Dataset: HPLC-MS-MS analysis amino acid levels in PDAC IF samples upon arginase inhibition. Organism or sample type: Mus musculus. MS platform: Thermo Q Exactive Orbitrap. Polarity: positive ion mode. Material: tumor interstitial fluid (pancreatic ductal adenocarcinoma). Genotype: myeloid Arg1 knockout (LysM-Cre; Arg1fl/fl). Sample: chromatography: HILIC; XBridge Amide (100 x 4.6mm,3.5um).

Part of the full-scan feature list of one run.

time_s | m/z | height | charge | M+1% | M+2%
258 | 343.295 | 5.6e5 | 1 | 17 | -
258 | 466.328 | 5.3e5 | - | - | -
258 | 478.292 | 5.3e5 | - | - | -
258 | 481.240 | 5.0e5 | - | - | -
258 | 480.308 | 4.4e5 | - | - | -
258 | 228.268 | 4.3e5 | 1 | 16 | -
258 | 440.337 | 3.9e5 | 1 | 19 | -
258 | 460.311 | 3.6e5 | - | - | -
258 | 394.295 | 3.4e5 | 1 | 29 | -
258 | 442.352 | 3.3e5 | 1 | 24 | -
258 | 437.214 | 3.3e5 | 1 | 17 | -
258 | 464.336 | 3.0e5 | 1 | 41 | -
258 | 416.337 | 2.7e5 | - | - | -
258 | 423.198 | 2.6e5 | - | - | -
258 | 371.327 | 2.6e5 | - | - | -
258 | 201.160 | 2.6e5 | - | - | -
258 | 214.253 | 2.5e5 | - | - | -
258 | 454.389 | 2.5e5 | - | - | -
258 | 329.316 | 2.5e5 | - | - | -
258 | 184.073 | 2.4e5 | - | - | -
258 | 416.285 | 2.4e5 | - | - | -
258 | 393.187 | 2.3e5 | - | - | -
258 | 490.321 | 2.1e5 | - | - | -
258 | 388.305 | 2.0e5 | - | - | -
258 | 328.233 | 1.9e5 | - | - | -
258 | 450.358 | 1.8e5 | - | - | -
258 | 444.368 | 1.7e5 | - | - | -
258 | 402.269 | 1.6e5 | - | - | -
258 | 124.083 | 1.6e5 | - | - | -
258 | 358.243 | 1.5e5 | - | - | -
258 | 401.261 | 1.4e5 | - | - | -
258 | 423.275 | 1.4e5 | - | - | -
258 | 349.162 | 1.4e5 | - | - | -
258 | 299.149 | 1.3e5 | - | - | -
258 | 446.324 | 1.3e5 | - | - | -
258 | 386.290 | 1.2e5 | - | - | -
258 | 335.221 | 1.2e5 | - | - | -
258 | 348.325 | 1.2e5 | - | - | -
258 | 302.305 | 1.2e5 | - | - | -
258 | 399.358 | 1.1e5 | - | - | -
258 | 125.000 | 1.1e5 | - | - | -
258 | 300.326 | 1.0e5 | - | - | -
258 | 451.361 | 1.0e5 | - | - | -
258 | 354.274 | 8.7e4 | - | - | -
258 | 408.223 | 8.7e4 | - | - | -
258 | 407.203 | 8.5e4 | - | - | -
258 | 476.372 | 8.1e4 | - | - | -
258 | 456.404 | 7.9e4 | - | - | -
258 | 333.187 | 7.7e4 | - | - | -
258 | 412.305 | 6.6e4 | - | - | -
258 | 452.312 | 6.4e4 | - | - | -
258 | 186.112 | 6.0e4 | - | - | -
258 | 337.237 | 5.7e4 | - | - | -
258 | 94.065 | 3.9e4 | - | - | -
258 | 62.060 | 3.8e4 | - | - | -
259 | 344.279 | 6.6e5 | 1 | 24 | -
259 | 422.325 | 3.2e5 | 1 | 26 | -
259 | 301.285 | 3.2e5 | - | - | -
259 | 316.248 | 3.1e5 | - | - | -
259 | 452.373 | 2.5e5 | 1 | 33 | -
259 | 342.263 | 2.1e5 | - | - | -
259 | 314.232 | 1.8e5 | - | - | -
259 | 489.313 | 1.6e5 | 2 | 48 | -
259 | 414.321 | 1.4e5 | - | - | -
259 | 340.248 | 1.1e5 | - | - | -
259 | 414.357 | 1.0e5 | - | - | -
259 | 386.326 | 9.9e4 | - | - | -
259 | 478.326 | 9.4e4 | - | - | -
259 | 353.232 | 9.1e4 | - | - | -
259 | 84.057 | 9.0e4 | - | - | -
259 | 302.215 | 7.4e4 | - | - | -
259 | 160.116 | 4.3e4 | - | - | -
260 | 163.133 | 1.1e5 | - | - | -
260 | 476.253 | 6.1e4 | - | - | -
260 | 273.228 | 5.6e4 | - | - | -
260 | 157.097 | 3.8e4 | - | - | -
260 | 240.028 | 3.8e4 | - | - | -
262 | 489.162 | 4.8e5 | 1 | 18 | -
262 | 337.104 | 5.5e4 | - | - | -
262 | 390.321 | 5.5e4 | - | - | -
262 | 306.238 | 4.3e4 | - | - | -
262 | 183.061 | 3.2e4 | - | - | -
263 | 199.001 | 4.0e5 | - | - | -
263 | 203.223 | 3.7e5 | 1 | 13 | -
263 | 262.201 | 1.7e5 | - | - | -
263 | 200.996 | 1.7e5 | - | - | -
263 | 165.051 | 1.4e5 | - | - | -
263 | 61.029 | 6.5e4 | - | - | -
263 | 288.300 | 4.7e4 | - | - | -
263 | 289.162 | 3.8e4 | - | - | -
263 | 225.189 | 3.3e4 | - | - | -
265 | 146.165 | 9.8e5 | 1 | 9 | -
265 | 129.138 | 9.2e4 | - | - | -
266 | 244.034 | 1.0e5 | - | - | -
266 | 161.993 | 6.8e4 | - | - | -
266 | 244.165 | 5.6e4 | - | - | -
266 | 206.077 | 4.3e4 | - | - | -
268 | 104.992 | 7.9e5 | - | - | -
268 | 138.938 | 4.1e5 | - | - | -
268 | 203.008 | 1.4e5 | - | - | -
268 | 300.946 | 1.2e5 | - | - | -
268 | 170.129 | 1.2e5 | - | - | -
268 | 284.972 | 7.9e4 | - | - | -
268 | 170.854 | 3.8e4 | - | - | -
268 | 94.930 | 3.7e4 | - | - | -
269 | 112.896 | 9.0e5 | - | - | -
269 | 218.943 | 6.9e5 | 1 | 5 | 13
269 | 202.969 | 4.0e5 | - | - | -
269 | 234.917 | 3.1e5 | - | - | -
269 | 146.019 | 2.8e5 | - | - | -
269 | 114.893 | 2.5e5 | - | - | -
269 | 335.146 | 2.3e5 | 1 | 18 | -
269 | 186.995 | 1.8e5 | - | - | -
269 | 379.172 | 1.6e5 | 1 | 16 | -
269 | 223.273 | 1.1e5 | - | - | -
269 | 316.920 | 7.4e4 | - | - | -
269 | 240.076 | 4.3e4 | - | - | -
269 | 75.057 | 3.8e4 | - | - | -
269 | 286.212 | 3.5e4 | - | - | -
269 | 290.244 | 3.3e4 | - | - | -
269 | 204.967 | 3.2e4 | - | - | -
271 | 60.064 | 6.4e4 | - | - | -
272 | 114.091 | 2.0e5 | - | - | -
272 | 75.044 | 6.2e4 | - | - | -
272 | 236.915 | 5.9e4 | - | - | -
272 | 247.094 | 4.0e4 | - | - | -
272 | 155.118 | 3.9e4 | - | - | -
272 | 140.107 | 3.5e4 | - | - | -
272 | 192.139 | 3.5e4 | - | - | -
272 | 170.117 | 3.4e4 | - | - | -
273 | 314.217 | 1.4e5 | - | - | -
275 | 319.172 | 1.1e5 | - | - | -
275 | 102.055 | 1.0e5 | - | - | -
275 | 137.943 | 6.4e4 | - | - | -
276 | 206.982 | 2.5e5 | - | - | -
276 | 291.120 | 2.0e5 | - | - | -
276 | 184.181 | 1.3e5 | - | - | -
276 | 275.146 | 1.1e5 | - | - | -
276 | 285.037 | 1.1e5 | - | - | -
276 | 175.034 | 9.8e4 | - | - | -
276 | 192.231 | 6.4e4 | - | - | -
276 | 106.086 | 5.0e4 | - | - | -
276 | 229.071 | 4.4e4 | - | - | -
276 | 110.060 | 4.3e4 | - | - | -
276 | 259.213 | 3.8e4 | - | - | -
276 | 208.980 | 3.7e4 | - | - | -
276 | 192.068 | 3.3e4 | - | - | -
276 | 302.196 | 3.2e4 | - | - | -
278 | 191.008 | 2.6e5 | - | - | -
278 | 497.235 | 1.9e5 | 1 | 22 | -
278 | 193.157 | 7.5e4 | - | - | -
278 | 250.201 | 6.9e4 | - | - | -
278 | 185.128 | 6.2e4 | - | - | -
278 | 245.115 | 5.3e4 | - | - | -
278 | 211.105 | 4.7e4 | - | - | -
278 | 192.142 | 3.3e4 | - | - | -
279 | 453.209 | 3.9e5 | 1 | 21 | 7
279 | 476.306 | 1.9e5 | 1 | 25 | -
279 | 158.154 | 1.5e5 | - | - | -
279 | 233.201 | 1.4e5 | - | - | -
279 | 192.147 | 1.3e5 | - | - | -
279 | 393.209 | 7.8e4 | - | - | -
279 | 253.164 | 6.5e4 | - | - | -
279 | 437.235 | 5.3e4 | - | - | -
279 | 264.107 | 3.8e4 | - | - | -
279 | 190.924 | 3.6e4 | - | - | -
279 | 174.132 | 3.5e4 | - | - | -
281 | 247.166 | 9.1e5 | 1 | 12 | -
281 | 365.156 | 6.1e5 | 1 | 16 | 6
281 | 409.182 | 5.5e5 | 1 | 16 | 6
281 | 96.922 | 3.8e5 | - | - | -
281 | 388.253 | 3.7e5 | 1 | 17 | -
281 | 432.279 | 2.6e5 | 1 | 20 | -
281 | 117.113 | 2.0e5 | - | - | -
281 | 122.964 | 1.0e5 | - | - | -
281 | 270.191 | 8.0e4 | - | - | -
281 | 155.087 | 7.1e4 | - | - | -
281 | 116.891 | 5.0e4 | - | - | -
281 | 255.832 | 3.5e4 | - | - | -
281 | 257.829 | 3.3e4 | - | - | -
281 | 245.197 | 3.3e4 | - | - | -
281 | 288.985 | 3.2e4 | - | - | -
282 | 344.227 | 4.0e5 | 1 | 18 | -
282 | 153.090 | 2.1e5 | - | - | -
282 | 349.182 | 1.4e5 | - | - | -
282 | 98.919 | 1.1e5 | - | - | -
282 | 197.873 | 9.8e4 | - | - | -
282 | 302.243 | 6.6e4 | - | - | -
282 | 401.311 | 5.8e4 | - | - | -
282 | 121.974 | 5.3e4 | - | - | -
282 | 98.071 | 3.6e4 | - | - | -
284 | 192.140 | 4.0e4 | - | - | -
284 | 273.803 | 3.9e4 | - | - | -
284 | 356.783 | 3.5e4 | - | - | -
284 | 148.087 | 3.2e4 | - | - | -
285 | 321.130 | 6.2e5 | 1 | 14 | 7
285 | 124.087 | 5.5e5 | 1 | 7 | -
285 | 213.847 | 9.2e4 | - | - | -
285 | 283.175 | 7.6e4 | - | - | -
285 | 181.899 | 6.6e4 | - | - | -
